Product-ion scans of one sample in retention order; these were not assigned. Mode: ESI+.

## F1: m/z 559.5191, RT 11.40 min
163.0013	201
193.0875	187
218.0753	171
222.9771	108
226.9505	149
252.9600	126
263.1992	89
269.0206	139
288.0799	140
290.9963	73
333.1284	277
365.0181	68
370.9868	100
377.0413	82
414.2725	76
435.0072	100
457.2363	71
477.9757	91
493.2413	117
514.3596	84
557.4539	180
559.5121	999

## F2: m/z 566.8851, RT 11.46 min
119.9648	87
129.9894	82
158.9611	310
190.9775	94
195.0867	81
206.9764	84
211.0763	87
226.9504	302
259.1450	80
281.2923	122
282.2782	999
282.3286	89
283.2529	91
283.2832	163
299.2988	238
300.3053	151
309.3280	135
310.3113	661
311.3188	120
344.9927	102
477.2058	85
498.9778	99

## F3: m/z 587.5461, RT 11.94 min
107.9706	158
132.9877	163
133.0213	125
153.1327	106
181.9475	134
246.1166	156
249.8878	124
249.9119	96
311.1151	90
317.2043	109
385.1762	83
385.2210	91
409.0380	134
419.0112	153
449.2541	168
507.0357	93
519.2479	101
520.2619	121
543.3413	96
551.0024	130
565.3540	134
587.5494	999

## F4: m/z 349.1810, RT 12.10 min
161.1077	60
213.0077	117
347.1607	41
349.1807	999

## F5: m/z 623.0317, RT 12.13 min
149.9772	129
158.9672	137
202.9779	118
224.9334	125
237.0050	130
266.7195	115
271.9394	129
307.1159	112
351.9651	115
393.9709	290
413.9732	119
457.9676	131
476.0009	522
477.9582	127
477.9891	253
540.0042	694
541.0133	119
558.0062	137
558.0242	181
574.3566	145
621.4279	283
623.0334	999

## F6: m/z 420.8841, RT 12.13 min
158.9613	999
159.9367	504
202.8987	737
216.9259	844
218.9175	873
219.0922	883
235.0609	398
240.1469	679
244.8906	670
250.9978	514
253.0937	698
283.1352	621
288.1719	543
301.1362	630
306.0836	563
336.4091	485
353.1563	747
365.0988	757
365.1573	873
395.0713	252
404.2053	563
419.2324	670

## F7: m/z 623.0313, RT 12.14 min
125.9946	116
176.0751	111
203.0342	114
204.9759	262
216.9254	144
274.0342	149
331.9536	188
333.9428	141
354.9288	111
374.9439	112
391.9578	214
393.9786	325
415.9927	186
455.9908	325
476.9844	131
477.9130	115
478.0030	250
540.0087	899
558.0042	198
602.0115	194
620.4218	121
623.0306	999

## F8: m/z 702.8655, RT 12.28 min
158.9646	220
189.0651	74
203.0851	46
204.9514	62
216.9206	57
218.1162	48
218.9227	59
226.9514	999
227.9499	122
243.9434	75
294.9366	103
307.8853	46
320.8693	57
353.9691	85
362.9220	141
422.8841	47
443.2527	49
547.8361	84
634.7977	45
642.9417	68
660.9842	79
693.9227	60

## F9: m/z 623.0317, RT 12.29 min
168.0003	56
184.8869	59
191.9557	75
245.9397	54
267.9483	63
269.9294	68
289.9369	47
290.9261	70
292.9122	46
351.9566	114
393.9609	102
413.9741	93
415.9722	59
455.9788	114
457.9801	54
475.9919	155
477.9847	199
540.0033	591
541.0056	116
558.0142	236
602.0036	51
623.0316	999

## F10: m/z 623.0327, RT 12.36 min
186.9637	55
274.9346	58
289.9420	56
290.9283	71
329.9579	82
333.9485	67
351.9676	103
373.9666	92
391.9741	81
393.9696	272
413.9765	113
415.9729	186
455.9878	145
456.9872	53
457.9816	116
475.9991	138
477.9906	516
540.0083	977
541.0093	167
558.0175	461
559.0211	63
623.0317	999

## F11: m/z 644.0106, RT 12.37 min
115.9532	134
163.9536	81
208.9673	93
212.9543	139
214.1024	187
222.8514	99
269.1014	113
288.8862	166
312.8269	111
331.1757	72
339.2059	99
362.9794	181
412.2387	162
432.2700	127
437.8261	113
500.2325	111
552.6364	107
556.7684	100
562.6611	111
577.9824	95
613.5678	72
644.0047	999

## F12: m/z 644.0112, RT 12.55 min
156.8886	96
186.9058	51
219.0058	51
230.8897	79
244.9063	69
254.9314	103
265.8337	52
266.9441	51
304.9571	50
307.9232	50
318.8076	52
374.7595	51
387.1836	75
477.6888	82
478.9077	51
511.6962	60
549.7572	57
566.1226	61
572.1415	58
602.0203	57
622.0057	60
644.0096	999

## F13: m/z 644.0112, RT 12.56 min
158.9256	151
169.9306	148
186.8648	128
204.8890	125
221.8657	139
234.1107	133
244.8665	130
268.9604	185
318.8793	183
334.1476	151
338.1256	116
340.8090	127
340.8801	127
361.3617	159
392.6643	153
398.4676	194
435.6895	163
436.9858	148
536.6699	148
563.6916	116
565.8571	128
644.0023	999

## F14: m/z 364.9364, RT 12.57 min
115.9813	156
139.9614	132
142.9687	225
200.8672	271
202.8697	326
208.8795	651
220.9037	223
221.9166	215
222.8405	142
225.8802	196
226.8921	208
236.8802	208
238.9309	160
244.8669	143
246.8596	999
247.8665	148
259.9050	156
271.9790	151
273.3233	153
281.8384	137
281.8781	142
283.8932	240

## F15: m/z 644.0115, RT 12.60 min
128.8690	120
156.8875	324
186.9025	144
214.9117	273
232.9226	140
250.9344	129
259.1349	160
271.0204	166
280.8889	191
282.8788	118
364.7876	115
392.8149	195
421.7708	148
435.6805	117
438.8448	117
459.1227	148
492.4988	153
502.7536	129
505.0959	160
541.7313	148
623.5830	155
644.0128	999

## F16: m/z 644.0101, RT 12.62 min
214.9196	132
226.0875	63
229.0207	106
230.8880	98
250.9301	62
252.1543	57
254.8896	54
311.8648	69
317.7979	54
321.8356	54
339.0151	56
344.8772	75
354.8118	58
398.7036	68
424.6886	71
445.6761	64
448.7495	74
468.7945	78
470.4698	58
475.7302	54
571.7860	64
644.0142	999

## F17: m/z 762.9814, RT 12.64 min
163.9841	140
173.9786	136
250.9398	134
287.9239	152
335.8474	128
345.8180	143
487.8857	127
539.9944	160
542.1564	188
599.6840	127
602.0192	179
604.1508	149
655.9782	134
677.9150	225
677.9701	999
693.9889	164
696.0062	165
705.9725	250
714.0064	128
721.9551	699
739.9515	169
744.5837	149

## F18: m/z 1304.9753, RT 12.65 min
192.9566	106
288.9164	115
296.8740	99
314.8812	109
379.9250	126
526.6998	109
594.6405	120
622.0190	268
663.9864	110
683.9366	232
683.9721	342
684.0514	217
685.9679	109
701.9631	999
703.9595	649
705.9837	126
711.9601	668
712.9857	118
713.9492	142
739.9548	102
851.9208	107
1304.9888	607

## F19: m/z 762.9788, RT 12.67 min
268.9835	143
277.9026	120
295.8666	114
422.3891	152
457.9854	201
488.7805	136
540.0141	118
542.0211	146
548.9127	143
570.1161	112
593.2205	142
602.0245	281
616.3517	113
622.0306	134
677.9621	999
678.9678	167
695.9703	563
719.9664	132
721.9651	822
739.9711	218
740.9563	175
761.3386	128

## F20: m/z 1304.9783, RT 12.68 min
232.8886	121
330.9566	102
346.0726	109
394.8152	114
407.9750	119
495.8257	99
570.3154	99
622.0270	179
683.9481	407
685.9534	290
701.8796	98
701.9603	999
702.9676	275
703.9589	868
704.9626	267
711.9568	461
713.9487	416
739.9617	119
1151.0013	114
1162.6420	165
1221.2921	133
1304.9664	552

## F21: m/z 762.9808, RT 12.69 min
212.0268	126
244.8596	133
349.9056	130
352.0120	131
375.8197	140
395.7292	128
459.9874	136
483.0104	170
485.8999	130
541.0783	191
564.0294	138
580.6234	160
602.0127	370
614.1072	136
622.0058	203
655.9569	147
657.9537	123
677.9605	999
695.9659	402
705.9805	130
721.9555	769
739.9709	157

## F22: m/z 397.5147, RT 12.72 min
113.9648	103
115.9600	999
133.9677	172
151.8793	88
190.9777	71
208.9847	102
221.9437	76
229.9172	179
248.9218	71
263.9618	122
270.9457	95
295.9888	121
297.9591	87
298.9769	120
309.9575	75
311.9507	145
326.9857	73
333.9544	85
336.9972	72
337.9706	73
351.9579	142
393.9786	99

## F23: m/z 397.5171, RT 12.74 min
113.9477	102
115.9594	999
116.9712	98
117.9620	108
133.9693	400
151.9857	179
159.9664	85
219.1135	125
250.8232	105
269.9399	102
277.9737	162
278.0029	131
286.9742	109
298.9707	248
307.9742	122
317.9847	239
323.9386	106
326.8582	92
328.9747	101
346.9988	87
353.9538	235
357.0041	103

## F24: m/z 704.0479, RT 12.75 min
173.0896	111
209.9794	75
214.9157	81
263.9274	104
391.8878	75
497.7370	110
523.9614	96
527.3096	99
539.9858	101
550.7110	118
555.6744	80
581.9914	105
601.7668	80
602.0293	137
622.0256	107
634.6034	91
644.0132	999
644.0920	83
645.0146	86
651.5684	85
678.7780	78
697.9434	107

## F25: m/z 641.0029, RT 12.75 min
171.0788	347
233.9397	370
266.9142	305
284.8909	314
368.8531	222
376.8295	236
406.2678	439
406.6791	314
413.0332	319
428.7702	250
453.2267	231
454.1044	273
476.7260	268
493.9388	314
506.2133	338
515.6886	282
527.3157	495
531.9410	310
560.1858	426
602.0196	999
603.0338	643
622.0599	328

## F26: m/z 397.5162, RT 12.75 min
109.9752	121
113.9631	274
115.9588	999
132.9806	88
133.9673	488
269.8950	137
277.9720	126
287.9673	109
297.9673	88
298.9088	84
305.9806	100
308.9754	82
309.9561	73
310.9990	95
317.9769	199
319.9902	135
333.0013	80
336.9839	154
338.1117	92
338.9944	88
367.0004	73
373.9590	85

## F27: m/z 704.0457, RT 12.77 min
246.8713	109
246.9142	82
246.9310	95
248.8888	119
363.9595	115
366.3694	156
396.7907	77
497.6973	103
539.9987	77
540.9662	105
570.8658	120
579.3893	118
597.7939	77
598.6104	74
601.9730	110
622.0253	249
623.0167	82
640.9873	69
644.0059	999
644.0896	69
644.9247	109
644.9996	106

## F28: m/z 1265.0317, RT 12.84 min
281.0475	77
288.9257	77
515.1268	69
571.8127	53
574.7572	63
596.5985	76
622.0313	120
641.4063	55
644.0112	999
644.1173	88
644.9462	82
645.0091	75
645.9885	59
662.6912	74
778.9766	48
807.4211	91
809.7241	97
884.6714	106
904.2101	59
972.8620	61
1018.3016	57
1140.4065	57

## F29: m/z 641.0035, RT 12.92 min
121.0250	462
216.9220	481
303.9240	528
309.9844	716
405.7862	302
419.1521	302
455.9976	999
457.9602	537
460.7184	754
517.3929	980
529.4692	792
571.6653	349
581.1871	500
601.0496	330
602.0104	980
602.0359	829
622.0097	735
624.0062	735

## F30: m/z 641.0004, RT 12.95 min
395.9936	221
420.7886	369
478.9871	310
485.6515	261
509.7936	295
521.8917	217
524.3843	325
531.0920	138
560.4848	157
565.7277	344
577.6991	226
582.8100	202
599.0027	276
602.0138	999
603.0327	266
622.0209	167

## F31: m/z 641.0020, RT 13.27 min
218.9063	369
304.1980	204
446.8633	490
448.7255	382
485.7732	445
491.7587	445
520.6981	325
541.0132	261
594.6475	178
601.9714	318
602.0133	999
635.1466	325

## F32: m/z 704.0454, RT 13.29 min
134.0105	75
235.9157	69
351.9248	63
393.9666	89
483.0444	76
490.7498	63
551.7324	51
602.0206	185
603.0402	60
611.9752	51
622.0250	59
644.0126	999
646.0397	69
648.0213	66
661.2028	51
664.6397	51
685.9692	66
686.9346	141
699.6057	113

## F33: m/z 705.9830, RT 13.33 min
206.9718	147
335.9476	123
423.1539	130
434.7907	123
478.1333	119
492.8417	95
506.8501	110
557.8387	91
558.6124	125
560.6044	101
582.0473	145
601.9979	104
602.0325	397
603.0168	106
604.0379	102
623.2913	132
637.9630	102
644.0101	999
645.0192	334
683.7689	89
685.9757	153
705.9881	488

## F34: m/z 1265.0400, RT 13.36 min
442.7189	81
444.8180	57
583.6451	68
622.0483	51
644.0114	999
645.0090	151
646.0400	90
771.4765	74
819.5610	73
842.6475	103
990.5825	73
1035.5908	46
1070.3892	83
1099.5001	51
1112.0070	58
1190.5276	103

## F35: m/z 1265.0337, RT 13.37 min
443.1227	62
469.6618	64
564.6663	86
621.9599	67
622.0228	169
643.9204	82
644.0088	999
645.0072	241
703.2020	79
721.9252	70
760.5507	69
875.3831	75
1036.6469	64
1085.3594	95
1178.8441	62
1246.7090	42

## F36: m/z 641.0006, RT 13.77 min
137.0187	206
204.9732	268
275.8223	123
352.8712	156
413.9759	170
431.0066	243
486.7719	224
492.9370	319
500.8520	130
520.0018	166
522.0004	119
557.9890	166
561.9579	304
563.0107	380
582.0046	228
584.0330	188
590.8474	188
602.0230	999
602.0791	402
640.9965	351

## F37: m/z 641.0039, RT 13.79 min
268.9505	157
316.9579	209
329.9763	224
330.9930	306
384.8216	200
450.8062	173
493.7447	82
520.9391	157
538.0228	106
552.8125	127
562.0024	154
584.6975	266
599.9557	151
601.9358	91
602.0211	999
603.0489	197
604.0383	194
606.4047	94
623.0204	215
640.9965	369

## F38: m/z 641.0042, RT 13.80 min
186.9129	589
250.9156	695
412.7635	416
441.3544	496
455.9841	341
518.6589	273
527.0583	254
536.8566	230
541.0088	242
562.0092	366
569.9356	192
582.0169	304
601.9692	236
602.0110	999
603.0457	552
623.0211	428
641.0035	410

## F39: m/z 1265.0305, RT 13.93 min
490.1537	77
497.6880	67
563.7974	51
565.6254	103
601.7724	82
622.0342	249
642.8333	76
644.0099	999
645.0071	384
875.1784	95
986.8004	115
1017.1905	84
1065.4191	42
1137.4471	45
1222.6586	57

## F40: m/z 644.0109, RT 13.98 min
248.9774	88
287.0964	48
297.8456	59
312.6722	95
374.8130	44
492.7206	59
512.9467	73
517.9957	96
536.1271	98
566.6606	52
582.1147	76
584.0178	50
602.0275	517
603.0400	95
619.9600	69
640.0004	59
644.0181	999

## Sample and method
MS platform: maXis
Method: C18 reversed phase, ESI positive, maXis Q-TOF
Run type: medium control
Project: Metabolomes from O. patagonica - V. mediterranei - V. coralliilyticus co-cultures
Accession: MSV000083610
